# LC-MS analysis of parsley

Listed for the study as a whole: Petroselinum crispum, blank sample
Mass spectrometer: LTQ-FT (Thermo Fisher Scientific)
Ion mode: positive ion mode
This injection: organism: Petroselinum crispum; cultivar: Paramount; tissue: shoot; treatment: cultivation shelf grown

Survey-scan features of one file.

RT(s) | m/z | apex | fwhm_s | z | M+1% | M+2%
2737 | 789.843 | 5.4e4 | 16 | - | - | -
2737 | 1105.767 | 4.4e4 | 14 | - | - | -
2737 | 921.481 | 3.7e4 | 12 | - | - | -
2739 | 371.207 | 1.3e5 | 12 | 1 | 13 | -
2739 | 981.326 | 9.6e4 | 16 | 1 | 35 | 15
2739 | 691.113 | 6.1e4 | 22 | - | - | -
2743 | 614.352 | 4.8e4 | 10 | - | - | -
2743 | 475.218 | 3.9e4 | 17 | 1 | 32 | -
2743 | 434.202 | 3.7e4 | 17 | - | - | -
2745 | 611.234 | 6.8e4 | 19 | 1 | 36 | -
2745 | 725.157 | 3.9e4 | 15 | - | - | -
2746 | 903.221 | 4.6e4 | 13 | 1 | 42 | -
2746 | 1163.347 | 3.7e4 | 15 | 1 | 74 | -
2748 | 857.273 | 4.4e4 | 15 | 1 | 52 | -
2750 | 657.261 | 1.0e5 | 22 | 1 | 29 | -
2750 | 674.288 | 4.2e4 | 17 | - | - | -
2754 | 771.402 | 6.0e4 | 33 | 1 | 51 | -
2755 | 783.199 | 5.0e4 | 23 | 1 | 41 | -
2755 | 488.176 | 3.9e4 | 9 | - | - | -
2757 | 883.252 | 7.0e4 | 15 | 1 | 36 | -
2757 | 769.386 | 3.9e4 | 21 | 1 | 34 | -
2759 | 693.278 | 8.8e4 | 19 | 1 | 34 | 16
2759 | 691.100 | 5.3e4 | 19 | - | - | -
2759 | 307.102 | 4.9e4 | 20 | - | - | -
2761 | 1065.310 | 5.5e4 | 14 | 1 | 44 | -
2763 | 301.071 | 9.6e4 | 20 | 1 | 17 | -
2763 | 488.177 | 5.0e4 | 16 | 1 | 20 | -
2763 | 513.254 | 4.2e4 | 16 | 1 | 27 | -
2765 | 346.129 | 5.0e4 | 16 | 1 | 18 | -
2767 | 614.300 | 5.1e4 | 14 | - | - | -
2767 | 691.082 | 4.4e4 | 10 | - | - | -
2767 | 552.870 | 4.1e4 | 12 | - | - | -
2769 | 699.381 | 5.7e4 | 18 | 1 | 37 | -
2771 | 552.860 | 4.3e4 | 10 | - | - | -
2775 | 667.151 | 1.3e5 | 12 | 1 | 37 | -
2775 | 903.220 | 5.0e4 | 16 | 1 | 46 | -
2775 | 614.343 | 4.1e4 | 30 | - | - | -
2779 | 845.439 | 8.5e4 | 20 | 1 | 42 | 19
2779 | 697.162 | 6.7e4 | 15 | 1 | 34 | -
2788 | 691.098 | 7.2e4 | 14 | - | - | -
2788 | 552.883 | 7.1e4 | 16 | - | - | -
2789 | 595.128 | 1.1e5 | 20 | 1 | 28 | -
2789 | 614.309 | 8.4e4 | 18 | - | - | -
2789 | 502.618 | 4.9e4 | 11 | - | - | -
2789 | 789.821 | 4.5e4 | 8 | - | - | -
2791 | 552.898 | 7.6e4 | 34 | - | - | -
2791 | 691.116 | 7.4e4 | 25 | - | - | -
2791 | 502.637 | 4.7e4 | 18 | - | - | -
2791 | 789.846 | 3.9e4 | 31 | - | - | -
2793 | 614.327 | 8.4e4 | 24 | - | - | -
2803 | 438.233 | 1.2e5 | 11 | 1 | 12 | -
2803 | 523.348 | 4.4e4 | 13 | - | - | -
2804 | 566.159 | 8.7e4 | 52 | - | - | -
2804 | 635.272 | 4.9e4 | 24 | - | - | -
2808 | 1245.317 | 8.4e4 | 16 | 1 | 66 | 23
2810 | 616.269 | 1.2e5 | 13 | 1 | 34 | -
2812 | 737.229 | 5.2e4 | 15 | - | - | -
2814 | 1301.306 | 6.6e4 | 15 | 1 | 83 | 42
2814 | 609.349 | 3.7e4 | 15 | 1 | 40 | -
2815 | 841.241 | 4.1e4 | 15 | 1 | 36 | -
2817 | 271.060 | 4.5e4 | 13 | - | - | -
2817 | 552.908 | 3.8e4 | 33 | - | - | -
2819 | 614.319 | 6.3e4 | 11 | - | - | -
2821 | 593.281 | 1.1e5 | 15 | 1 | 34 | 8
2821 | 691.106 | 5.5e4 | 15 | - | - | -
2821 | 479.119 | 4.2e4 | 13 | - | - | -
2823 | 451.087 | 1.1e5 | 18 | 1 | 19 | -
2827 | 1059.299 | 4.6e4 | 15 | 1 | 70 | 36
2827 | 395.191 | 3.9e4 | 18 | 1 | 17 | -
2830 | 525.363 | 6.2e4 | 18 | 1 | 33 | -
2830 | 375.155 | 5.5e4 | 15 | - | - | -
2830 | 1034.555 | 4.3e4 | 13 | 1 | 93 | 44
2832 | 823.266 | 6.5e4 | 13 | 1 | 39 | 18
2832 | 931.440 | 4.0e4 | 21 | 1 | 41 | -
2834 | 399.165 | 4.5e4 | 11 | 1 | 24 | -
2834 | 667.151 | 4.2e4 | 25 | - | - | -
2836 | 271.060 | 9.2e4 | 12 | - | - | -
2836 | 833.344 | 4.0e4 | 11 | 1 | 41 | -
2837 | 434.202 | 1.1e5 | 17 | 1 | 23 | -
2837 | 865.220 | 5.5e4 | 11 | 1 | 52 | -
2841 | 552.910 | 6.3e4 | 23 | - | - | -
2841 | 701.280 | 4.2e4 | 14 | 1 | 34 | -
2843 | 614.322 | 6.3e4 | 14 | - | - | -
2843 | 552.890 | 5.9e4 | 12 | - | - | -
2843 | 464.249 | 5.3e4 | 12 | - | - | -
2844 | 1083.264 | 5.1e4 | 16 | 1 | 56 | 22
2844 | 693.277 | 4.0e4 | 22 | - | - | -
2846 | 681.167 | 5.3e4 | 12 | 1 | 35 | -
2848 | 522.224 | 6.6e4 | 16 | 1 | 32 | -
2849 | 521.129 | 1.4e5 | 9 | 1 | 29 | -
2852 | 614.371 | 4.1e4 | 18 | - | - | -
2854 | 954.478 | 1.2e5 | 10 | 1 | 51 | -
2854 | 552.923 | 9.7e4 | 17 | - | - | -
2854 | 789.876 | 7.7e4 | 37 | - | - | -
2854 | 502.658 | 6.3e4 | 14 | - | - | -
2854 | 321.082 | 5.8e4 | 10 | - | - | -
2854 | 452.119 | 5.2e4 | 12 | - | - | -
2854 | 1105.813 | 4.3e4 | 12 | - | - | -
2854 | 507.184 | 3.6e4 | 14 | - | - | -
2856 | 614.359 | 1.1e5 | 13 | - | - | -
2856 | 130.234 | 5.8e4 | 8 | - | - | -
2856 | 807.316 | 5.3e4 | 12 | - | - | -
2856 | 921.516 | 4.2e4 | 20 | - | - | -
2856 | 552.936 | 4.1e4 | 18 | - | - | -
2859 | 789.861 | 7.3e4 | 10 | - | - | -
2859 | 425.313 | 4.6e4 | 27 | - | - | -
2859 | 368.611 | 4.6e4 | 10 | - | - | -
2861 | 1382.240 | 6.7e4 | 15 | - | - | -
2861 | 394.941 | 5.7e4 | 12 | - | - | -
2861 | 368.615 | 5.1e4 | 30 | - | - | -
2864 | 272.064 | 7.0e4 | 11 | - | - | -
2864 | 655.165 | 6.8e4 | 8 | - | - | -
2864 | 650.956 | 6.1e4 | 20 | - | - | -
2865 | 561.196 | 1.2e5 | 99 | - | - | -
2865 | 502.634 | 8.7e4 | 6 | - | - | -
2865 | 481.135 | 6.6e4 | 99 | - | - | -
2865 | 615.792 | 6.1e4 | 100 | - | - | -
2865 | 1343.883 | 5.9e4 | 68 | - | - | -
2865 | 394.930 | 5.2e4 | 8 | - | - | -
2865 | 450.505 | 5.1e4 | 90 | - | - | -
2865 | 651.228 | 5.1e4 | 22 | 1 | 41 | -
2865 | 651.259 | 4.4e4 | 26 | - | - | -
2865 | 460.751 | 4.2e4 | 17 | - | - | -
2865 | 654.312 | 4.1e4 | 23 | - | - | -
2865 | 651.244 | 4.0e4 | 27 | 1 | 40 | -
2865 | 517.470 | 3.7e4 | 97 | - | - | -
2865 | 745.541 | 3.7e4 | 35 | - | - | -
2865 | 480.813 | 3.6e4 | 45 | - | - | -
2867 | 552.888 | 1.3e5 | 12 | - | - | -
2867 | 673.222 | 1.1e5 | 95 | - | - | -
2867 | 519.212 | 1.0e5 | 95 | - | - | -
2867 | 560.323 | 9.8e4 | 101 | - | - | -
2867 | 748.644 | 9.5e4 | 97 | - | - | -
2867 | 675.750 | 9.2e4 | 97 | - | - | -
2867 | 502.627 | 8.2e4 | 11 | - | - | -
2867 | 789.835 | 8.0e4 | 8 | - | - | -
2867 | 1382.187 | 7.4e4 | 17 | - | - | -
2867 | 520.463 | 6.9e4 | 94 | - | - | -
2867 | 394.924 | 6.9e4 | 9 | - | - | -
2867 | 518.464 | 6.7e4 | 91 | 2 | 66 | -
2867 | 613.692 | 5.9e4 | 95 | - | - | -
2867 | 518.838 | 5.6e4 | 101 | - | - | -
2867 | 368.596 | 5.6e4 | 5 | - | - | -
2867 | 651.074 | 5.5e4 | 25 | 1 | 31 | -
2867 | 610.568 | 5.4e4 | 95 | - | - | -
2867 | 651.218 | 5.4e4 | 25 | 1 | 44 | -
2867 | 425.301 | 4.5e4 | 8 | - | - | -
2867 | 483.721 | 4.5e4 | 91 | - | - | -
2867 | 651.238 | 4.2e4 | 23 | 1 | 47 | -
2867 | 460.742 | 4.1e4 | 15 | - | - | -
2867 | 561.634 | 4.1e4 | 101 | - | - | -
2867 | 651.058 | 4.0e4 | 29 | - | - | -
2867 | 651.269 | 3.6e4 | 33 | 1 | 52 | -
2869 | 130.234 | 1.1e5 | 17 | - | - | -
2869 | 691.105 | 1.1e5 | 14 | - | - | -
2869 | 519.114 | 8.6e4 | 21 | - | - | -
2869 | 520.714 | 7.5e4 | 95 | - | - | -
2869 | 674.483 | 6.1e4 | 95 | - | - | -
2869 | 481.779 | 5.8e4 | 94 | - | - | -
2869 | 518.713 | 3.6e4 | 90 | - | - | -
2870 | 651.100 | 6.7e4 | 21 | 1 | 29 | -
2870 | 368.606 | 6.6e4 | 16 | - | - | -
2870 | 480.492 | 6.3e4 | 99 | - | - | -
2870 | 651.053 | 4.8e4 | 21 | 2 | 41 | -
2870 | 651.223 | 4.8e4 | 26 | 1 | 50 | -
2870 | 518.339 | 4.5e4 | 99 | - | - | -
2870 | 648.026 | 4.5e4 | 24 | - | - | -
2870 | 963.533 | 4.0e4 | 29 | - | - | -
2872 | 614.740 | 1.2e5 | 99 | - | - | -
2872 | 750.204 | 1.1e5 | 101 | - | - | -
2872 | 959.680 | 1.1e5 | 101 | - | - | -
2872 | 520.338 | 5.9e4 | 96 | - | - | -
2872 | 517.966 | 5.3e4 | 95 | - | - | -
2872 | 518.091 | 4.8e4 | 93 | 2 | 75 | -
2872 | 460.756 | 4.7e4 | 48 | - | - | -
2872 | 479.852 | 4.5e4 | 97 | - | - | -
2872 | 751.771 | 4.5e4 | 90 | - | - | -
2872 | 480.706 | 4.0e4 | 52 | - | - | -
2872 | 516.233 | 3.9e4 | 62 | - | - | -
2872 | 750.987 | 3.7e4 | 103 | - | - | -
2873 | 843.097 | 1.3e5 | 99 | - | - | -
2873 | 1120.613 | 1.1e5 | 62 | - | - | -
2873 | 1124.113 | 1.1e5 | 60 | - | - | -
2873 | 612.647 | 1.1e5 | 97 | - | - | -
2873 | 747.090 | 1.0e5 | 99 | - | - | -
2873 | 1122.360 | 9.7e4 | 35 | - | - | -
2873 | 1127.635 | 9.7e4 | 60 | - | - | -
2873 | 502.655 | 9.5e4 | 10 | - | - | -
2873 | 1125.871 | 8.2e4 | 56 | - | - | -
2873 | 677.021 | 7.9e4 | 99 | - | - | -
2873 | 563.834 | 7.8e4 | 101 | - | - | -
2873 | 516.974 | 6.4e4 | 95 | - | - | -
2873 | 847.066 | 6.3e4 | 97 | - | - | -
2873 | 921.513 | 6.2e4 | 11 | - | - | -
2873 | 839.166 | 6.2e4 | 92 | - | - | -
2873 | 846.070 | 6.2e4 | 102 | - | - | -
2873 | 483.072 | 6.1e4 | 99 | - | - | -
2873 | 482.101 | 5.6e4 | 101 | - | - | -
2873 | 671.964 | 4.8e4 | 37 | - | - | -
2873 | 519.712 | 4.5e4 | 97 | 2 | 85 | -
2873 | 517.346 | 4.4e4 | 97 | - | - | -
2873 | 840.145 | 4.1e4 | 33 | - | - | -
2873 | 425.325 | 3.6e4 | 7 | - | - | -
2875 | 502.640 | 8.3e4 | 17 | - | - | -
2875 | 841.127 | 6.5e4 | 93 | - | - | -
2875 | 523.348 | 4.5e4 | 6 | - | - | -
2875 | 845.077 | 4.2e4 | 39 | - | - | -
2875 | 651.043 | 3.7e4 | 25 | - | - | -
2876 | 921.492 | 5.5e4 | 33 | - | - | -
2876 | 368.601 | 4.6e4 | 26 | - | - | -
2877 | 789.849 | 9.2e4 | 19 | - | - | -
2877 | 1105.777 | 7.2e4 | 22 | - | - | -
2877 | 651.100 | 4.8e4 | 15 | - | - | -
2880 | 502.645 | 9.8e4 | 33 | - | - | -
2880 | 523.349 | 6.4e4 | 19 | - | - | -
2880 | 425.317 | 5.9e4 | 32 | - | - | -
2880 | 368.609 | 5.1e4 | 30 | - | - | -
2883 | 598.194 | 6.6e4 | 28 | - | - | -
2883 | 650.961 | 4.9e4 | 14 | - | - | -
2883 | 519.114 | 4.3e4 | 14 | - | - | -
2885 | 642.218 | 5.6e4 | 10 | - | - | -
2885 | 541.229 | 3.9e4 | 15 | - | - | -
2893 | 535.109 | 5.8e4 | 13 | - | - | -
2893 | 552.922 | 4.6e4 | 19 | - | - | -
2893 | 721.199 | 4.2e4 | 15 | - | - | -
2893 | 643.221 | 3.7e4 | 11 | - | - | -
2894 | 642.220 | 9.8e4 | 19 | 1 | 34 | -
2894 | 789.845 | 6.3e4 | 24 | - | - | -
2894 | 652.120 | 5.9e4 | 13 | - | - | -
2894 | 394.929 | 5.4e4 | 9 | - | - | -
2894 | 434.181 | 4.2e4 | 19 | - | - | -
2894 | 301.070 | 3.6e4 | 11 | - | - | -
2896 | 1331.227 | 5.6e4 | 20 | 1 | 57 | 33
2898 | 654.165 | 8.6e4 | 8 | - | - | -
2900 | 552.887 | 9.6e4 | 11 | - | - | -
2900 | 417.176 | 8.9e4 | 14 | - | - | -
2900 | 399.166 | 4.1e4 | 18 | - | - | -
2902 | 434.181 | 7.0e4 | 19 | 1 | 26 | -
2902 | 682.127 | 6.1e4 | 28 | - | - | -
2902 | 599.197 | 4.9e4 | 24 | - | - | -
2903 | 651.116 | 6.0e4 | 15 | - | - | -
2903 | 368.592 | 3.9e4 | 12 | - | - | -
2905 | 1143.285 | 4.2e4 | 11 | 1 | 40 | 51
2907 | 614.328 | 1.3e5 | 24 | - | - | -
2907 | 691.115 | 1.1e5 | 26 | - | - | -
2907 | 552.896 | 1.1e5 | 26 | - | - | -
2907 | 502.635 | 8.1e4 | 24 | - | - | -
2907 | 1382.186 | 5.7e4 | 20 | - | - | -
2907 | 394.932 | 5.3e4 | 13 | - | - | -
2907 | 921.478 | 4.4e4 | 13 | - | - | -
2910 | 463.124 | 7.3e4 | 15 | 1 | 21 | -
2911 | 612.245 | 1.0e5 | 17 | 1 | 38 | -
2911 | 601.238 | 4.3e4 | 12 | - | - | -
2911 | 136.237 | 3.7e4 | 15 | - | - | -
2913 | 447.168 | 4.2e4 | 11 | - | - | -
2915 | 598.196 | 6.0e4 | 17 | - | - | -
2917 | 691.102 | 1.3e5 | 25 | - | - | -
2917 | 1361.233 | 1.0e5 | 38 | - | - | -
2917 | 1105.740 | 6.3e4 | 17 | - | - | -
2917 | 921.457 | 5.4e4 | 19 | - | - | -
2917 | 467.095 | 4.9e4 | 11 | - | - | -
2919 | 552.879 | 1.3e5 | 9 | - | - | -
2919 | 502.618 | 9.4e4 | 6 | - | - | -
2919 | 368.589 | 4.6e4 | 8 | - | - | -
2921 | 614.302 | 1.4e5 | 14 | - | - | -
2921 | 682.191 | 7.8e4 | 25 | 1 | 21 | -
2921 | 451.121 | 6.3e4 | 9 | - | - | -
2921 | 394.915 | 4.9e4 | 17 | - | - | -
2921 | 552.144 | 4.4e4 | 19 | - | - | -
2921 | 683.127 | 4.1e4 | 26 | - | - | -
2922 | 552.887 | 1.4e5 | 19 | - | - | -
2922 | 467.095 | 1.0e5 | 16 | - | - | -
2922 | 1362.237 | 6.2e4 | 31 | 1 | 49 | 31
2922 | 368.594 | 5.6e4 | 17 | - | - | -
2922 | 425.300 | 5.2e4 | 28 | - | - | -
2922 | 460.740 | 5.0e4 | 23 | - | - | -
2922 | 394.121 | 4.1e4 | 8 | - | - | -
2924 | 474.197 | 1.2e5 | 17 | 1 | 26 | -
2924 | 789.831 | 8.0e4 | 24 | - | - | -
2924 | 394.922 | 6.3e4 | 19 | - | - | -
2924 | 549.125 | 5.6e4 | 24 | - | - | -
2924 | 136.237 | 5.5e4 | 19 | - | - | -
2924 | 1112.310 | 3.8e4 | 27 | - | - | -
2927 | 551.140 | 1.3e5 | 19 | - | - | -
2927 | 429.132 | 4.8e4 | 22 | - | - | -
2927 | 911.192 | 4.3e4 | 13 | - | - | -
2927 | 879.256 | 4.1e4 | 20 | - | - | -
2927 | 515.124 | 3.9e4 | 10 | - | - | -
2927 | 680.953 | 3.9e4 | 29 | - | - | -
2927 | 479.103 | 3.8e4 | 13 | - | - | -
2928 | 497.114 | 1.4e5 | 16 | 1 | 23 | -
2928 | 522.224 | 1.2e5 | 8 | - | - | -
2928 | 614.347 | 9.3e4 | 16 | - | - | -
2928 | 502.644 | 8.9e4 | 12 | - | - | -
2928 | 552.913 | 7.6e4 | 13 | - | - | -
2928 | 249.060 | 3.9e4 | 18 | - | - | -
2928 | 614.361 | 3.9e4 | 15 | - | - | -
2930 | 523.348 | 1.0e5 | 12 | 1 | 31 | -
2930 | 682.127 | 8.9e4 | 23 | - | - | -
2930 | 789.847 | 8.3e4 | 19 | - | - | -
2930 | 659.183 | 7.2e4 | 18 | 1 | 62 | -
2930 | 394.928 | 4.9e4 | 17 | - | - | -
2930 | 368.600 | 4.1e4 | 51 | - | - | -
2932 | 724.357 | 1.1e5 | 13 | 1 | 32 | -
2932 | 1107.433 | 1.0e5 | 13 | 1 | 75 | -
2932 | 691.139 | 7.9e4 | 15 | - | - | -
2932 | 717.255 | 6.7e4 | 18 | 1 | 40 | -
2932 | 562.073 | 5.9e4 | 101 | - | - | -
2932 | 1348.916 | 5.2e4 | 21 | - | - | -
2932 | 982.354 | 4.8e4 | 10 | 2 | 87 | -
2932 | 502.657 | 4.4e4 | 15 | - | - | -
2932 | 895.230 | 4.3e4 | 21 | - | - | -
2932 | 960.961 | 3.8e4 | 30 | - | - | -
2933 | 614.324 | 1.4e5 | 19 | - | - | -
2933 | 552.895 | 1.3e5 | 18 | - | - | -
2933 | 967.419 | 9.9e4 | 104 | - | - | -
2933 | 502.632 | 8.9e4 | 16 | - | - | -
2933 | 490.195 | 7.7e4 | 16 | 1 | 30 | -
2933 | 680.258 | 7.6e4 | 17 | 1 | 28 | -
2933 | 1359.461 | 6.4e4 | 13 | 1 | 73 | 29
2933 | 560.759 | 6.0e4 | 94 | - | - | -
2933 | 1353.994 | 5.2e4 | 38 | - | - | -
2933 | 966.120 | 5.0e4 | 96 | - | - | -
2933 | 519.962 | 4.8e4 | 86 | - | - | -
2933 | 451.122 | 4.6e4 | 10 | - | - | -
2933 | 425.306 | 4.2e4 | 18 | - | - | -
2933 | 957.129 | 4.0e4 | 40 | - | - | -
2935 | 1070.354 | 5.9e4 | 15 | - | - | -
2935 | 460.756 | 5.0e4 | 9 | - | - | -
2935 | 519.587 | 5.0e4 | 97 | 2 | 41 | -
2935 | 1129.403 | 4.4e4 | 18 | - | - | -
2937 | 679.248 | 9.1e4 | 10 | - | - | -
2937 | 701.281 | 7.6e4 | 13 | 1 | 43 | -
2937 | 1357.592 | 5.7e4 | 10 | 1 | 66 | -
2937 | 642.179 | 4.9e4 | 19 | - | - | -
2937 | 921.468 | 4.4e4 | 21 | - | - | -
2939 | 552.868 | 8.6e4 | 8 | - | - | -
2939 | 691.078 | 7.4e4 | 7 | - | - | -
2939 | 1320.513 | 6.6e4 | 10 | 1 | 55 | 33
2939 | 502.611 | 5.9e4 | 20 | - | - | -
2939 | 695.294 | 5.6e4 | 17 | 1 | 34 | -
2940 | 552.883 | 1.2e5 | 11 | - | - | -
2940 | 502.622 | 7.4e4 | 10 | - | - | -
2940 | 789.820 | 7.2e4 | 6 | - | - | -
2940 | 921.449 | 3.9e4 | 11 | - | - | -
2949 | 1417.319 | 1.3e5 | 17 | 1 | 68 | 38
2953 | 1165.291 | 8.7e4 | 13 | 1 | 46 | -
2953 | 614.297 | 7.6e4 | 8 | - | - | -
2953 | 691.086 | 6.5e4 | 18 | - | - | -
2953 | 464.249 | 4.6e4 | 13 | 1 | 26 | -
2953 | 502.610 | 4.0e4 | 8 | - | - | -
2953 | 789.804 | 3.9e4 | 11 | - | - | -
2955 | 693.277 | 6.8e4 | 13 | 1 | 36 | -
2955 | 513.161 | 6.5e4 | 20 | - | - | -
2955 | 552.873 | 6.2e4 | 13 | - | - | -
2955 | 271.060 | 5.1e4 | 22 | - | - | -
2957 | 1473.310 | 6.5e4 | 13 | 1 | 64 | 36
2957 | 1387.309 | 6.4e4 | 22 | 1 | 79 | 28
2957 | 737.097 | 4.7e4 | 13 | - | - | -
2957 | 530.187 | 3.7e4 | 10 | - | - | -
2958 | 614.316 | 7.8e4 | 7 | - | - | -
2958 | 552.886 | 7.0e4 | 7 | - | - | -
2960 | 693.278 | 5.5e4 | 9 | - | - | -
2962 | 653.162 | 9.3e4 | 48 | - | - | -
2963 | 995.305 | 8.1e4 | 15 | 1 | 56 | -
2963 | 614.324 | 4.4e4 | 12 | - | - | -
2967 | 614.340 | 6.4e4 | 18 | - | - | -
2969 | 651.135 | 7.5e4 | 55 | - | - | -
2969 | 545.202 | 5.6e4 | 13 | 1 | 27 | -
2975 | 609.349 | 8.7e4 | 16 | 1 | 31 | -
2975 | 691.115 | 4.2e4 | 21 | - | - | -
2978 | 449.238 | 1.2e5 | 14 | 1 | 26 | -
2978 | 466.265 | 1.2e5 | 18 | 1 | 21 | -
2978 | 317.196 | 4.2e4 | 12 | - | - | -
2980 | 565.156 | 6.9e4 | 53 | - | - | -
2981 | 713.324 | 7.3e4 | 19 | 1 | 27 | -
2987 | 521.332 | 9.8e4 | 14 | 1 | 27 | -
2988 | 609.182 | 1.0e5 | 11 | 1 | 30 | -
2988 | 614.349 | 6.0e4 | 19 | - | - | -
2988 | 691.140 | 5.0e4 | 18 | - | - | -
2990 | 597.254 | 4.6e4 | 13 | 1 | 33 | -
2992 | 683.385 | 7.8e4 | 33 | 1 | 44 | -
2992 | 483.186 | 5.1e4 | 17 | - | - | -
2994 | 1255.264 | 9.6e4 | 21 | 1 | 66 | 22
2994 | 691.126 | 7.0e4 | 42 | - | - | -
2994 | 502.638 | 5.0e4 | 30 | - | - | -
2994 | 1199.274 | 4.4e4 | 23 | - | - | -
2996 | 1169.263 | 1.2e5 | 23 | 1 | 73 | 25
2996 | 755.407 | 5.7e4 | 23 | 1 | 35 | -
2998 | 552.884 | 7.7e4 | 10 | - | - | -
2998 | 691.101 | 7.2e4 | 8 | - | - | -
3000 | 614.313 | 9.0e4 | 12 | - | - | -
3000 | 1285.275 | 6.7e4 | 19 | 1 | 67 | 31
3000 | 789.827 | 4.9e4 | 21 | - | - | -
3004 | 614.322 | 8.9e4 | 16 | - | - | -
3004 | 552.896 | 7.8e4 | 19 | - | - | -
3004 | 691.114 | 7.6e4 | 13 | - | - | -
3004 | 789.848 | 4.5e4 | 30 | - | - | -
3004 | 614.060 | 3.7e4 | 21 | 1 | 33 | -
3006 | 614.341 | 8.1e4 | 20 | - | - | -
